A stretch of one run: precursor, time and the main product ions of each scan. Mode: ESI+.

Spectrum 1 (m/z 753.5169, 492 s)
377.2625(1.000);
376.2595(0.681);
378.2654(0.544)

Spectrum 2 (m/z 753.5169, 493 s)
377.2678(1.000);
376.2662(0.562);
378.2599(0.540)

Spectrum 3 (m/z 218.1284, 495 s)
191.0711(1.000);
209.1341(0.181);
134.9804(0.135);
192.1620(0.057)

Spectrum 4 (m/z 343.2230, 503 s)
343.2255(1.000);
240.2323(0.129);
286.1549(0.091);
105.0334(0.070);
258.1592(0.047);
260.1523(0.044);
259.1675(0.038);
303.1548(0.031);
328.2022(0.016);
176.0943(0.011);
135.9939(0.008);
231.8533(0.008);
100.9044(0.007);
166.1716(0.007)

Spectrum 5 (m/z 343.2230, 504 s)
240.1527(1.000);
325.2793(0.584);
223.1076(0.226);
221.1859(0.152);
283.2047(0.102);
326.2073(0.101);
225.1389(0.065);
297.2311(0.065);
243.0246(0.061);
280.1426(0.059);
258.1324(0.058);
307.2979(0.051);
301.2539(0.048);
313.0466(0.047);
213.0860(0.042)

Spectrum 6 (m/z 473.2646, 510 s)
456.2848(1.000);
455.4144(0.680);
415.2675(0.656);
374.3962(0.512);
437.3977(0.390);
237.1847(0.297);
413.2865(0.275);
417.2458(0.274);
255.0750(0.263);
296.2390(0.261);
353.4150(0.252);
325.2368(0.242);
357.2004(0.220);
253.2262(0.210);
376.3252(0.208);
309.3069(0.195);
379.0836(0.171);
375.3126(0.165);
334.3282(0.159);
427.2383(0.153);
429.2405(0.153);
175.0325(0.149);
412.1233(0.144);
298.1730(0.143);
410.4062(0.133);
245.1152(0.133);
341.4176(0.130);
323.3500(0.125)

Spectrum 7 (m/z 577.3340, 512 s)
415.2954(1.000);
559.3612(0.181);
560.4973(0.171);
184.9912(0.167);
416.3093(0.153);
519.4036(0.136);
569.1552(0.106);
501.4619(0.097);
517.3741(0.084);
464.2542(0.070);
376.3722(0.066);
265.2553(0.063);
493.1619(0.056);
514.0101(0.050);
533.5746(0.043);
503.4311(0.042);
184.1160(0.040);
492.0150(0.040)

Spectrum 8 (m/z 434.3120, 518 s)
416.3902(1.000);
376.2939(0.691);
322.9594(0.171);
417.3579(0.135);
320.8919(0.085);
377.3176(0.085);
325.1499(0.076);
402.2647(0.065);
371.1282(0.065);
211.0368(0.061);
425.9128(0.057);
390.4590(0.048);
418.7758(0.041)

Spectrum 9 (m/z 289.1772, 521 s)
271.2030(1.000);
106.1381(0.296);
261.2004(0.190);
167.0194(0.145);
229.0604(0.142);
149.0522(0.121);
177.1084(0.118);
233.1278(0.107);
151.0991(0.101);
189.1124(0.094);
227.2809(0.084);
253.2403(0.082);
107.0672(0.076);
247.1635(0.076);
123.1234(0.075);
272.3351(0.071);
205.0688(0.070);
231.1357(0.069);
228.2553(0.069);
243.2332(0.058);
191.1023(0.056);
257.1740(0.047);
201.1091(0.044);
187.1807(0.043);
245.1135(0.041)

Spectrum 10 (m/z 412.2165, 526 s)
394.3338(1.000);
395.2076(0.478);
351.2163(0.355);
329.2726(0.211);
338.2567(0.175);
328.2438(0.133);
376.0849(0.118);
352.3669(0.115);
327.1811(0.102);
393.4484(0.098);
354.3300(0.088);
169.1700(0.081);
262.0522(0.081);
367.3076(0.080);
311.2756(0.078);
303.2998(0.068);
371.2315(0.066);
335.2468(0.066);
292.0699(0.064);
326.1728(0.060);
312.1819(0.057);
384.4529(0.056);
359.4153(0.054);
337.1822(0.053);
349.2660(0.049);
269.2541(0.049);
379.1483(0.045);
193.1074(0.044)

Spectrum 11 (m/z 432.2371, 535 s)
98.9839(1.000);
210.9495(0.344);
208.9530(0.278);
387.1941(0.162);
331.1299(0.122);
320.9164(0.090);
257.1143(0.076);
383.3447(0.074);
341.8006(0.071);
223.7600(0.065);
147.1268(0.063);
289.2148(0.058);
200.8713(0.058);
90.9038(0.055)

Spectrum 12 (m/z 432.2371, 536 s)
415.3360(1.000);
323.0252(0.247);
320.9355(0.246);
414.3399(0.197);
387.2735(0.192);
374.2651(0.115);
330.2281(0.103);
210.9968(0.047);
417.3182(0.042);
319.0047(0.042)

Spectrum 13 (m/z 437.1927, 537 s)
392.3136(1.000);
419.2937(0.766);
420.2459(0.439);
391.3091(0.435);
140.0615(0.244);
377.3961(0.207);
401.2982(0.192);
183.0693(0.179);
210.1611(0.175);
405.3121(0.139);
393.1497(0.138);
331.2432(0.125);
227.0617(0.121);
109.0501(0.115);
379.3323(0.095);
324.9015(0.092);
319.2363(0.090);
321.2059(0.088);
335.6685(0.083);
253.0557(0.077);
137.9071(0.076);
210.9889(0.073);
138.9706(0.072);
409.2822(0.069);
315.2366(0.067);
225.0916(0.065);
279.3299(0.059);
337.1116(0.059)

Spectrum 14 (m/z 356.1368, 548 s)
338.3907(1.000);
339.2941(0.716);
320.3295(0.474);
321.3117(0.232);
297.3380(0.156);
322.3174(0.120);
285.1476(0.116);
294.2373(0.098);
300.1740(0.098);
254.2276(0.089);
310.2999(0.089);
233.1764(0.087);
236.2077(0.082);
223.1122(0.081);
155.0010(0.079);
154.1985(0.079);
253.2686(0.077);
166.1127(0.071);
268.1391(0.071);
324.3821(0.067);
312.2047(0.064);
282.1120(0.063);
287.3098(0.062);
296.2284(0.061);
299.2071(0.060);
228.2829(0.057);
243.2074(0.055);
175.2142(0.053)

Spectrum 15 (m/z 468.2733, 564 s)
410.2896(1.000);
450.2433(0.844);
451.3053(0.747);
171.1107(0.744);
423.3869(0.594);
408.4127(0.449);
365.4035(0.323);
259.0556(0.248);
415.4857(0.241);
233.1369(0.237);
432.3952(0.235);
382.9955(0.197);
340.3228(0.182);
352.7312(0.180);
384.1161(0.175);
202.9723(0.149);
309.2550(0.147);
412.1357(0.142);
379.0872(0.141);
460.2908(0.137);
436.4158(0.126);
426.4136(0.126);
369.2500(0.123);
366.7759(0.123);
243.0464(0.120);
219.1262(0.107);
107.1413(0.107);
190.9756(0.107)

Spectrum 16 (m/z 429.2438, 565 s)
412.2174(1.000);
98.9838(0.261);
341.0173(0.115);
359.0245(0.067);
208.9538(0.046);
149.0446(0.044)

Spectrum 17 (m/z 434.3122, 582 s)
389.2450(1.000);
416.4342(0.846);
376.2448(0.761);
323.0255(0.732);
332.2169(0.421);
325.0147(0.409);
391.0300(0.367);
417.3731(0.308);
373.9792(0.300);
251.2418(0.279);
361.1092(0.260);
322.3940(0.222);
320.9962(0.221);
210.9486(0.216);
390.1310(0.177);
113.0381(0.168);
378.3613(0.157);
402.3386(0.154);
392.3648(0.141);
370.9968(0.137);
334.9910(0.130);
272.2866(0.121);
183.1189(0.120);
149.1774(0.118);
426.0739(0.114);
360.0764(0.106);
388.1880(0.100);
323.9837(0.098)

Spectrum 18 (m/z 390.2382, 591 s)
306.2210(1.000);
307.1817(0.181);
372.3013(0.115);
223.1799(0.047)

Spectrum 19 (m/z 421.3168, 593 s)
376.2683(1.000);
319.1432(0.604);
337.1539(0.114);
375.2788(0.051)

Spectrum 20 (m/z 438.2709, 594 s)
393.2573(1.000);
309.2002(0.641);
375.2470(0.474);
308.1967(0.315);
438.2682(0.201);
392.2537(0.120);
128.9539(0.053);
374.2444(0.050)

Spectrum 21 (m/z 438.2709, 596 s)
393.3196(1.000);
421.2803(0.908);
420.3067(0.124);
392.3691(0.093)

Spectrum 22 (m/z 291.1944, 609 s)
273.2596(1.000);
151.1657(0.183);
169.0750(0.146);
217.2009(0.127);
207.1372(0.123);
190.1558(0.113);
255.1868(0.102);
148.9861(0.084);
233.1957(0.081);
274.2295(0.078);
245.2434(0.072);
229.2591(0.060);
249.2000(0.060);
109.0487(0.057);
175.1220(0.056);
231.2253(0.056);
191.1970(0.049);
235.2994(0.041)

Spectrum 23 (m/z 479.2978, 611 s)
392.2025(1.000);
461.4447(0.139);
434.0455(0.106);
462.2333(0.060);
419.3396(0.053)

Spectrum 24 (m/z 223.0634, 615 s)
223.0635(1.000);
207.0325(0.612);
164.9577(0.224);
145.0649(0.163);
209.0119(0.141);
105.0333(0.086);
129.0698(0.065);
205.1005(0.038);
205.1952(0.035);
205.1588(0.034);
165.1270(0.027);
123.1167(0.026)

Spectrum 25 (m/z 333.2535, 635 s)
315.2546(1.000);
277.3383(0.209);
287.2273(0.207);
250.2590(0.169);
211.2035(0.122);
219.1727(0.100);
205.2105(0.094);
316.3249(0.084);
263.2506(0.068);
261.2677(0.067);
191.1369(0.066);
259.2103(0.059);
233.1675(0.056);
289.2384(0.053);
195.1862(0.051);
301.8908(0.051);
323.8027(0.050);
123.1252(0.045);
189.1815(0.044)

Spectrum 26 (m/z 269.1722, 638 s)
251.1765(1.000);
233.1795(0.342);
223.1957(0.135);
137.0627(0.109);
213.0869(0.089);
167.1798(0.075);
237.2294(0.058);
163.1626(0.057);
195.1857(0.057);
207.0327(0.056);
109.0975(0.053);
123.0543(0.050);
135.0473(0.048);
127.0679(0.048);
252.1833(0.044)

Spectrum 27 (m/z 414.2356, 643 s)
414.2387(1.000);
396.2864(0.347);
397.2811(0.147);
351.3564(0.085);
329.1129(0.070);
369.2766(0.069);
379.3195(0.057);
330.2581(0.051);
327.1461(0.047);
295.0859(0.046);
357.3246(0.044);
371.0689(0.041);
307.2771(0.041);
354.2471(0.038);
358.2139(0.033);
314.1962(0.033);
375.1782(0.031);
325.3207(0.029);
340.3461(0.028);
231.0357(0.028);
297.2556(0.028);
184.1024(0.028);
298.7374(0.027);
239.2236(0.027);
301.1558(0.026);
213.0615(0.024);
373.2464(0.023);
353.2621(0.023)

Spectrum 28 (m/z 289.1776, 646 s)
271.2375(1.000);
167.0627(0.232);
231.1090(0.188);
227.1487(0.147);
219.1548(0.141);
106.0638(0.112);
148.9900(0.104);
261.2523(0.103);
233.1332(0.083);
243.1518(0.080);
257.2657(0.062);
215.0895(0.061);
272.1237(0.047);
207.1250(0.046);
107.0479(0.045);
229.1814(0.043);
245.1005(0.041);
203.0887(0.041);
135.0116(0.040)

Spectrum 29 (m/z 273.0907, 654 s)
255.1951(1.000);
217.1856(0.433);
215.1779(0.334);
149.0804(0.222);
189.1447(0.219);
135.0937(0.216);
187.0502(0.188);
161.0797(0.180);
213.2502(0.155);
95.1055(0.140);
231.1243(0.139);
254.2949(0.096);
203.2229(0.096);
197.1725(0.095);
237.2617(0.089);
133.0079(0.083);
227.2140(0.080);
226.2188(0.074);
229.2881(0.072);
153.0982(0.071);
123.1070(0.064);
169.1214(0.061);
199.1779(0.054);
159.1031(0.053);
175.1817(0.052);
191.1335(0.041)

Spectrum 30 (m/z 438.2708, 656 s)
393.2581(1.000);
309.1996(0.624);
375.2481(0.523);
308.1967(0.233);
291.1942(0.143);
337.1891(0.100);
128.9537(0.083);
392.2557(0.065);
320.9228(0.050);
173.9604(0.049);
381.1765(0.049);
207.1116(0.045);
351.2231(0.044);
140.9249(0.042);
162.8707(0.042)

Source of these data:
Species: Homo sapiens
Mass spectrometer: LTQ Orbitrap Velos
Sample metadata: material: Calu-3 2B4 cells; time: 0 hours; method: lipidomics, positive mode; treatment: MERS-CoV delta16 mutant infection
Title: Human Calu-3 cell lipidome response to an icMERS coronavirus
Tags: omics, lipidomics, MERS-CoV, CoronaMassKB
